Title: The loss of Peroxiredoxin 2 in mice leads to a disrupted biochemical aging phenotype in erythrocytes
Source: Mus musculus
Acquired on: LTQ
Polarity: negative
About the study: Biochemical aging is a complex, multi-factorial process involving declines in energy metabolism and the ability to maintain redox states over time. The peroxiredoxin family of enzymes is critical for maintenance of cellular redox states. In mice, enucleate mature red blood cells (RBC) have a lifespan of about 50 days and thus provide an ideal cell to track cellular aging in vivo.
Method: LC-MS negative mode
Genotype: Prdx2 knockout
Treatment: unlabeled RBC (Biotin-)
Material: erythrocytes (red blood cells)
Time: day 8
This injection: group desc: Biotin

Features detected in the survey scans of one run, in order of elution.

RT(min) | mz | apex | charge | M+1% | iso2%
3.69 | 373.7 | 2.4e3 | - | - | -
3.69 | 483.6 | 1.6e3 | - | - | -
3.69 | 429.7 | 1.4e3 | - | - | -
3.70 | 192.1 | 2.0e3 | - | - | -
3.70 | 392.7 | 1.7e3 | - | - | -
3.70 | 507.1 | 1.5e3 | - | - | -
3.70 | 308.4 | 1.4e3 | - | - | -
3.70 | 339.4 | 1.4e3 | - | - | -
3.70 | 298.4 | 2.0e3 | - | - | -
3.70 | 468.7 | 1.7e3 | - | - | -
3.70 | 313.5 | 1.6e3 | - | - | -
3.71 | 546.4 | 1.4e3 | - | - | -
3.72 | 440.5 | 3.1e3 | 1 | 35 | -
3.72 | 267.3 | 2.7e3 | - | - | -
3.72 | 314.6 | 1.6e3 | - | - | -
3.72 | 344.3 | 1.5e3 | - | - | -
3.72 | 381.0 | 1.4e3 | - | - | -
3.72 | 480.2 | 1.4e3 | - | - | -
3.73 | 329.1 | 3.1e3 | - | - | -
3.73 | 327.3 | 2.4e3 | - | - | -
3.73 | 266.4 | 2.1e3 | - | - | -
3.73 | 342.7 | 1.5e3 | - | - | -
3.73 | 305.3 | 1.4e3 | - | - | -
3.73 | 286.5 | 2.5e3 | - | - | -
3.73 | 417.9 | 1.7e3 | - | - | -
3.73 | 418.8 | 1.6e3 | - | - | -
3.73 | 460.4 | 1.4e3 | - | - | -
3.74 | 275.0 | 2.7e3 | - | - | -
3.74 | 350.7 | 2.2e3 | - | - | -
3.74 | 233.1 | 2.1e3 | - | - | -
3.74 | 474.2 | 1.8e3 | - | - | -
3.74 | 291.2 | 1.4e3 | - | - | -
3.74 | 413.7 | 1.4e3 | - | - | -
3.74 | 417.2 | 1.4e3 | - | - | -
3.75 | 447.0 | 2.5e3 | - | - | -
3.75 | 156.2 | 1.8e3 | - | - | -
3.75 | 590.5 | 1.5e3 | - | - | -
3.76 | 338.4 | 2.1e3 | - | - | -
3.76 | 363.0 | 2.0e3 | - | - | -
3.76 | 412.7 | 1.6e3 | - | - | -
3.76 | 590.1 | 1.4e3 | - | - | -
3.76 | 323.0 | 1.4e3 | - | - | -
3.76 | 440.8 | 2.4e3 | - | - | -
3.76 | 442.5 | 2.1e3 | - | - | -
3.76 | 446.6 | 1.7e3 | - | - | -
3.76 | 454.4 | 1.5e3 | - | - | -
3.76 | 584.7 | 1.4e3 | 1 | 36 | -
3.77 | 502.4 | 2.7e3 | - | - | -
3.78 | 228.3 | 7.9e3 | - | - | -
3.78 | 258.6 | 1.8e3 | - | - | -
3.78 | 362.5 | 1.6e3 | - | - | -
3.78 | 337.1 | 1.5e3 | - | - | -
3.78 | 392.9 | 1.4e3 | - | - | -
3.79 | 316.7 | 6.4e3 | - | - | -
3.79 | 301.1 | 5.9e3 | 1 | 31 | -
3.79 | 352.8 | 1.6e3 | - | - | -
3.79 | 402.0 | 1.5e3 | - | - | -
3.79 | 527.2 | 1.4e3 | - | - | -
3.79 | 384.8 | 2.0e3 | - | - | -
3.79 | 517.4 | 1.5e3 | - | - | -
3.79 | 262.2 | 1.4e3 | - | - | -
3.79 | 374.4 | 1.4e3 | - | - | -
3.80 | 204.2 | 4.6e3 | - | - | -
3.80 | 247.0 | 2.7e3 | - | - | -
3.80 | 300.4 | 2.7e3 | - | - | -
3.80 | 456.7 | 1.7e3 | - | - | -
3.80 | 263.1 | 1.4e3 | - | - | -
3.81 | 343.9 | 2.7e3 | - | - | -
3.81 | 378.7 | 1.6e3 | - | - | -
3.81 | 501.3 | 1.5e3 | - | - | -
3.81 | 358.8 | 1.5e3 | - | - | -
3.82 | 328.2 | 2.9e3 | - | - | -
3.82 | 490.7 | 1.7e3 | - | - | -
3.82 | 359.2 | 1.5e3 | - | - | -
3.82 | 211.2 | 5.3e3 | - | - | -
3.82 | 329.2 | 3.7e3 | - | - | -
3.82 | 366.4 | 2.2e3 | - | - | -
3.82 | 500.3 | 2.2e3 | - | - | -
3.82 | 448.6 | 1.8e3 | - | - | -
3.82 | 437.9 | 1.6e3 | - | - | -
3.82 | 599.2 | 1.4e3 | - | - | -
3.83 | 386.6 | 1.9e3 | - | - | -
3.83 | 240.2 | 1.9e3 | - | - | -
3.83 | 272.3 | 1.8e3 | - | - | -
3.83 | 302.6 | 1.4e3 | - | - | -
3.83 | 385.2 | 1.4e3 | - | - | -
3.84 | 398.9 | 2.4e3 | - | - | -
3.84 | 378.2 | 1.8e3 | - | - | -
3.84 | 434.4 | 1.7e3 | - | - | -
3.84 | 403.0 | 1.6e3 | - | - | -
3.85 | 546.6 | 1.7e3 | 1 | 36 | -
3.85 | 388.7 | 1.6e3 | - | - | -
3.85 | 554.3 | 1.5e3 | - | - | -
3.86 | 313.2 | 4.5e3 | - | - | -
3.86 | 502.2 | 2.3e3 | - | - | -
3.86 | 418.8 | 1.9e3 | - | - | -
3.86 | 335.2 | 1.7e3 | - | - | -
3.86 | 314.4 | 1.7e3 | - | - | -
3.86 | 499.9 | 1.5e3 | - | - | -
3.86 | 356.7 | 3.7e3 | 1 | 28 | -
3.86 | 585.4 | 2.2e3 | - | - | -
3.86 | 268.2 | 1.5e3 | - | - | -
3.86 | 449.0 | 1.4e3 | - | - | -
3.87 | 440.4 | 3.3e3 | - | - | -
3.87 | 328.7 | 2.9e3 | - | - | -
3.87 | 238.3 | 1.7e3 | - | - | -
3.87 | 446.3 | 1.5e3 | - | - | -
3.87 | 371.5 | 1.4e3 | - | - | -
3.87 | 331.5 | 1.4e3 | - | - | -
3.88 | 370.7 | 1.8e3 | - | - | -
3.88 | 434.7 | 1.7e3 | - | - | -
3.88 | 496.2 | 1.4e3 | - | - | -
3.89 | 343.1 | 2.0e3 | - | - | -
3.89 | 522.8 | 1.6e3 | - | - | -
3.89 | 428.9 | 2.5e3 | - | - | -
3.89 | 348.5 | 1.4e3 | - | - | -
3.89 | 385.8 | 1.4e3 | - | - | -
3.90 | 206.3 | 2.9e3 | - | - | -
3.90 | 272.9 | 2.8e3 | - | - | -
3.90 | 250.2 | 2.5e3 | - | - | -
3.90 | 490.2 | 1.8e3 | - | - | -
3.92 | 259.1 | 2.0e3 | - | - | -
3.92 | 506.7 | 1.4e3 | - | - | -
3.92 | 484.7 | 1.9e3 | - | - | -
3.92 | 478.0 | 1.6e3 | - | - | -
3.92 | 450.4 | 1.5e3 | - | - | -
3.92 | 609.0 | 1.4e3 | - | - | -
3.92 | 443.4 | 1.4e3 | - | - | -
3.93 | 339.3 | 1.9e3 | - | - | -
3.93 | 572.1 | 1.5e3 | - | - | -
3.94 | 345.0 | 3.8e3 | - | - | -
3.94 | 330.3 | 2.7e3 | - | - | -
3.94 | 322.6 | 1.6e3 | - | - | -
3.94 | 540.2 | 1.5e3 | - | - | -
3.94 | 346.0 | 1.5e3 | - | - | -
3.95 | 202.3 | 5.0e3 | - | - | -
3.95 | 260.3 | 1.9e3 | - | - | -
3.95 | 404.1 | 1.6e3 | - | - | -
3.95 | 326.4 | 2.2e3 | - | - | -
3.95 | 428.3 | 2.0e3 | - | - | -
3.95 | 308.4 | 1.6e3 | - | - | -
3.95 | 672.4 | 1.4e3 | - | - | -
3.95 | 378.5 | 1.4e3 | - | - | -
3.95 | 488.9 | 1.4e3 | - | - | -
3.96 | 386.9 | 1.9e3 | - | - | -
3.96 | 412.4 | 1.6e3 | - | - | -
3.96 | 517.7 | 1.6e3 | - | - | -
3.97 | 298.2 | 6.2e3 | - | - | -
3.97 | 524.2 | 2.3e3 | - | - | -
3.97 | 497.1 | 1.4e3 | - | - | -
3.98 | 341.0 | 3.4e3 | - | - | -
3.98 | 495.7 | 1.6e3 | - | - | -
3.98 | 326.9 | 3.7e3 | - | - | -
3.98 | 439.5 | 1.5e3 | - | - | -
3.98 | 622.0 | 1.5e3 | - | - | -
3.98 | 519.5 | 1.4e3 | - | - | -
3.99 | 280.4 | 4.3e3 | - | - | -
3.99 | 291.2 | 2.0e3 | - | - | -
3.99 | 500.7 | 1.6e3 | - | - | -
3.99 | 560.1 | 1.5e3 | - | - | -
3.99 | 484.9 | 1.4e3 | - | - | -
3.99 | 468.7 | 1.4e3 | - | - | -
4.00 | 259.1 | 6.4e3 | - | - | -
4.00 | 328.5 | 4.2e3 | - | - | -
4.00 | 257.2 | 3.2e3 | - | - | -
4.00 | 287.1 | 2.6e3 | - | - | -
4.00 | 402.0 | 1.6e3 | - | - | -
4.01 | 177.1 | 5.1e3 | - | - | -
4.01 | 363.7 | 2.7e3 | - | - | -
4.01 | 440.7 | 2.7e3 | - | - | -
4.01 | 428.8 | 1.6e3 | - | - | -
4.01 | 432.0 | 1.4e3 | - | - | -
4.01 | 479.8 | 1.4e3 | - | - | -
4.01 | 418.0 | 2.6e3 | - | - | -
4.01 | 358.4 | 1.8e3 | - | - | -
4.01 | 322.1 | 1.7e3 | - | - | -
4.01 | 436.6 | 1.7e3 | - | - | -
4.01 | 427.7 | 1.5e3 | - | - | -
4.01 | 290.5 | 1.5e3 | - | - | -
4.01 | 323.2 | 1.4e3 | - | - | -
4.02 | 313.2 | 1.4e4 | - | - | -
4.02 | 215.2 | 5.9e3 | - | - | -
4.02 | 333.8 | 3.7e3 | - | - | -
4.02 | 839.4 | 3.7e3 | - | - | -
4.02 | 396.4 | 2.9e3 | - | - | -
4.02 | 365.7 | 2.1e3 | - | - | -
4.02 | 584.4 | 1.4e3 | - | - | -
4.03 | 587.6 | 1.0e4 | - | - | -
4.03 | 589.0 | 5.4e3 | 1 | 40 | 17
4.03 | 320.5 | 5.1e3 | - | - | -
4.03 | 372.7 | 4.5e3 | - | - | -
4.03 | 194.2 | 4.1e3 | - | - | -
4.03 | 438.8 | 4.0e3 | - | - | -
4.03 | 383.3 | 3.9e3 | - | - | -
4.03 | 389.0 | 3.9e3 | - | - | -
4.03 | 477.6 | 3.6e3 | - | - | -
4.03 | 350.9 | 3.0e3 | - | - | -
4.03 | 638.5 | 3.0e3 | - | - | -
4.03 | 524.8 | 2.9e3 | - | - | -
4.03 | 223.2 | 2.9e3 | - | - | -
4.03 | 473.3 | 2.9e3 | - | - | -
4.03 | 388.1 | 2.8e3 | - | - | -
4.03 | 339.3 | 2.4e3 | - | - | -
4.03 | 795.5 | 2.3e3 | - | - | -
4.03 | 347.4 | 2.2e3 | - | - | -
4.03 | 623.8 | 1.9e3 | - | - | -
4.03 | 352.8 | 1.8e3 | - | - | -
4.03 | 582.7 | 1.7e3 | - | - | -
4.03 | 491.5 | 1.7e3 | - | - | -
4.03 | 178.1 | 7.9e3 | - | - | -
4.03 | 218.1 | 7.5e3 | - | - | -
4.03 | 314.3 | 7.3e3 | - | - | -
4.03 | 373.2 | 4.3e3 | - | - | -
4.03 | 221.0 | 4.0e3 | - | - | -
4.03 | 264.4 | 3.2e3 | - | - | -
4.03 | 502.5 | 3.2e3 | - | - | -
4.03 | 434.4 | 3.0e3 | - | - | -
4.03 | 216.3 | 2.6e3 | - | - | -
4.03 | 416.8 | 2.6e3 | - | - | -
4.03 | 309.3 | 2.4e3 | - | - | -
4.03 | 399.6 | 2.2e3 | - | - | -
4.03 | 238.2 | 2.2e3 | - | - | -
4.03 | 610.0 | 2.1e3 | - | - | -
4.03 | 476.3 | 2.0e3 | - | - | -
4.03 | 572.3 | 1.9e3 | - | - | -
4.03 | 414.0 | 1.6e3 | - | - | -
4.03 | 487.6 | 1.5e3 | - | - | -
4.03 | 580.8 | 1.4e3 | - | - | -
4.04 | 316.1 | 1.4e4 | - | - | -
4.04 | 219.1 | 1.4e4 | - | - | -
4.04 | 245.0 | 7.5e3 | - | - | -
4.04 | 271.2 | 7.0e3 | - | - | -
4.04 | 449.2 | 3.4e3 | - | - | -
4.04 | 331.6 | 3.1e3 | - | - | -
4.04 | 249.2 | 2.9e3 | - | - | -
4.04 | 628.4 | 2.8e3 | 1 | 40 | -
4.04 | 234.3 | 2.5e3 | - | - | -
4.04 | 391.5 | 2.3e3 | - | - | -
4.04 | 367.3 | 2.3e3 | - | - | -
4.04 | 307.2 | 2.3e3 | - | - | -
4.04 | 475.1 | 2.2e3 | - | - | -
4.04 | 371.9 | 2.2e3 | - | - | -
4.04 | 248.3 | 2.2e3 | - | - | -
4.04 | 462.5 | 2.1e3 | - | - | -
4.04 | 349.1 | 2.0e3 | - | - | -
4.04 | 492.5 | 1.9e3 | - | - | -
4.04 | 798.3 | 1.8e3 | - | - | -
4.04 | 740.2 | 1.5e3 | - | - | -
4.04 | 485.9 | 1.5e3 | - | - | -
4.05 | 220.0 | 1.5e4 | - | - | -
4.05 | 203.0 | 1.4e4 | - | - | -
4.05 | 246.2 | 4.1e3 | - | - | -
4.05 | 206.5 | 3.7e3 | - | - | -
4.05 | 328.9 | 3.5e3 | - | - | -
4.05 | 327.3 | 3.1e3 | - | - | -
4.05 | 424.6 | 2.7e3 | - | - | -
4.05 | 482.3 | 2.4e3 | - | - | -
4.05 | 340.3 | 2.3e3 | - | - | -
4.05 | 569.1 | 2.2e3 | - | - | -
4.05 | 360.3 | 2.1e3 | - | - | -
4.05 | 562.6 | 1.8e3 | - | - | -
4.05 | 455.7 | 1.5e3 | - | - | -
4.05 | 418.8 | 2.0e3 | - | - | -
4.05 | 412.7 | 1.9e3 | - | - | -
4.05 | 489.8 | 1.9e3 | - | - | -
4.05 | 453.7 | 1.7e3 | - | - | -
4.05 | 567.7 | 1.5e3 | - | - | -
4.05 | 496.8 | 1.4e3 | - | - | -
4.05 | 454.9 | 1.4e3 | - | - | -
4.06 | 324.8 | 4.1e3 | - | - | -
4.06 | 274.4 | 2.6e3 | - | - | -
4.06 | 398.7 | 2.3e3 | - | - | -
4.06 | 649.5 | 1.9e3 | - | - | -
4.06 | 415.2 | 1.8e3 | - | - | -
4.06 | 719.6 | 1.5e3 | - | - | -
4.07 | 606.1 | 3.0e3 | - | - | -
4.07 | 494.6 | 1.9e3 | - | - | -
4.07 | 648.2 | 1.8e3 | - | - | -
4.07 | 363.3 | 1.5e3 | - | - | -
4.07 | 378.6 | 1.4e3 | - | - | -
4.08 | 744.3 | 1.9e3 | - | - | -
4.08 | 305.4 | 1.8e3 | - | - | -
4.08 | 343.9 | 1.6e3 | - | - | -
4.08 | 470.2 | 1.4e3 | - | - | -
4.08 | 313.1 | 1.4e4 | 1 | 33 | -
4.08 | 587.8 | 8.5e3 | - | - | -
4.08 | 228.4 | 7.4e3 | - | - | -
4.08 | 189.1 | 5.4e3 | - | - | -
4.08 | 268.5 | 2.2e3 | - | - | -
4.08 | 502.5 | 1.7e3 | - | - | -
4.08 | 767.3 | 1.7e3 | - | - | -
4.08 | 344.6 | 1.6e3 | - | - | -
4.09 | 686.3 | 3.1e3 | 1 | 45 | 25
4.09 | 626.3 | 2.8e3 | - | - | -
4.09 | 532.9 | 2.7e3 | - | - | -
4.09 | 452.5 | 1.6e3 | - | - | -
4.09 | 353.4 | 1.6e3 | - | - | -
4.09 | 450.6 | 1.5e3 | - | - | -
4.10 | 301.7 | 8.4e3 | - | - | -
4.10 | 561.0 | 1.7e3 | - | - | -
4.10 | 360.7 | 1.6e3 | - | - | -
4.10 | 769.8 | 1.6e3 | - | - | -
4.10 | 586.1 | 2.1e3 | - | - | -
4.11 | 365.2 | 2.1e3 | - | - | -
4.11 | 329.9 | 2.1e3 | - | - | -
4.11 | 488.4 | 1.9e3 | - | - | -
4.11 | 597.4 | 1.8e3 | - | - | -
4.11 | 374.6 | 1.6e3 | - | - | -
4.11 | 395.0 | 1.5e3 | - | - | -
4.12 | 357.5 | 1.5e3 | - | - | -
4.12 | 461.6 | 1.4e3 | - | - | -
4.12 | 306.2 | 1.4e3 | - | - | -
4.13 | 156.3 | 4.7e3 | - | - | -
4.13 | 329.4 | 3.0e3 | - | - | -
4.13 | 399.1 | 2.1e3 | - | - | -
4.13 | 342.7 | 2.0e3 | - | - | -
4.13 | 413.4 | 1.8e3 | - | - | -
4.13 | 460.7 | 1.6e3 | - | - | -
4.13 | 348.3 | 1.4e3 | - | - | -
4.13 | 262.3 | 1.4e3 | - | - | -
4.13 | 462.7 | 1.8e3 | - | - | -
4.14 | 272.6 | 2.6e3 | - | - | -
4.14 | 439.5 | 1.4e3 | - | - | -
4.14 | 632.0 | 1.4e3 | - | - | -
4.15 | 286.8 | 2.6e3 | - | - | -
4.15 | 343.2 | 2.2e3 | - | - | -
4.15 | 424.7 | 2.1e3 | - | - | -
4.15 | 397.2 | 1.9e3 | - | - | -
4.15 | 470.5 | 1.9e3 | - | - | -
4.15 | 528.2 | 1.8e3 | 1 | 44 | -
4.15 | 445.1 | 1.7e3 | - | - | -
4.15 | 585.6 | 1.6e3 | - | - | -
4.15 | 363.5 | 1.5e3 | - | - | -
4.15 | 546.2 | 1.4e3 | - | - | -
4.16 | 313.2 | 9.2e3 | - | - | -
4.16 | 436.9 | 1.8e3 | - | - | -
4.16 | 423.6 | 1.7e3 | - | - | -
4.16 | 380.2 | 1.5e3 | - | - | -
4.16 | 381.7 | 1.5e3 | - | - | -
4.16 | 392.8 | 1.9e3 | - | - | -
4.16 | 524.5 | 1.9e3 | - | - | -
4.16 | 384.7 | 1.8e3 | - | - | -
4.16 | 251.9 | 1.7e3 | - | - | -
4.16 | 416.7 | 1.7e3 | - | - | -
4.16 | 234.3 | 1.6e3 | - | - | -
4.17 | 162.1 | 9.3e3 | - | - | -
4.17 | 266.3 | 2.6e3 | - | - | -
4.17 | 417.1 | 2.3e3 | - | - | -
4.17 | 475.9 | 2.1e3 | - | - | -
4.17 | 310.6 | 1.8e3 | - | - | -
4.17 | 369.7 | 1.7e3 | - | - | -
4.17 | 474.4 | 1.7e3 | - | - | -
4.17 | 407.8 | 1.5e3 | - | - | -
4.17 | 485.6 | 1.4e3 | - | - | -
4.17 | 447.2 | 1.4e3 | - | - | -
4.17 | 469.4 | 1.4e3 | - | - | -
4.18 | 314.3 | 3.4e3 | - | - | -
4.18 | 655.0 | 2.9e3 | - | - | -
4.18 | 462.3 | 2.9e3 | - | - | -
4.18 | 335.8 | 2.0e3 | - | - | -
4.18 | 378.8 | 1.8e3 | - | - | -
4.18 | 350.1 | 1.7e3 | - | - | -
4.18 | 436.6 | 1.5e3 | - | - | -
4.18 | 623.4 | 1.5e3 | - | - | -
4.18 | 336.3 | 1.4e3 | - | - | -
4.19 | 327.2 | 2.6e3 | - | - | -
4.19 | 443.4 | 2.2e3 | - | - | -
4.19 | 440.0 | 2.1e3 | - | - | -
4.19 | 258.4 | 2.0e3 | - | - | -
4.19 | 481.8 | 2.0e3 | - | - | -
4.19 | 503.1 | 1.6e3 | - | - | -
4.19 | 376.9 | 1.5e3 | - | - | -
4.19 | 362.8 | 1.4e3 | - | - | -
4.19 | 420.6 | 1.9e3 | - | - | -
4.19 | 484.6 | 1.7e3 | - | - | -
4.20 | 333.6 | 3.9e3 | - | - | -
4.20 | 237.1 | 2.9e3 | - | - | -
4.20 | 493.7 | 2.2e3 | - | - | -
4.20 | 467.0 | 1.9e3 | - | - | -
4.20 | 400.1 | 1.7e3 | - | - | -
4.20 | 346.8 | 1.6e3 | - | - | -
4.20 | 582.5 | 1.4e3 | - | - | -
4.21 | 265.1 | 2.9e3 | - | - | -
4.21 | 370.6 | 2.3e3 | - | - | -
4.21 | 301.2 | 2.2e3 | - | - | -
4.21 | 326.4 | 2.0e3 | - | - | -
4.21 | 560.5 | 1.6e3 | 1 | 57 | -
4.21 | 332.6 | 1.5e3 | - | - | -
4.22 | 418.3 | 4.0e3 | 1 | 44 | -
4.22 | 432.8 | 2.3e3 | - | - | -
4.22 | 324.4 | 2.0e3 | - | - | -
4.22 | 341.2 | 1.8e3 | - | - | -
4.22 | 344.1 | 1.6e3 | - | - | -
4.22 | 461.7 | 1.6e3 | - | - | -
4.22 | 366.4 | 1.6e3 | - | - | -
4.22 | 448.6 | 1.5e3 | - | - | -
4.22 | 652.1 | 1.4e3 | - | - | -
4.22 | 413.8 | 1.4e3 | - | - | -
4.22 | 644.4 | 1.4e3 | - | - | -
4.22 | 196.1 | 3.6e3 | - | - | -
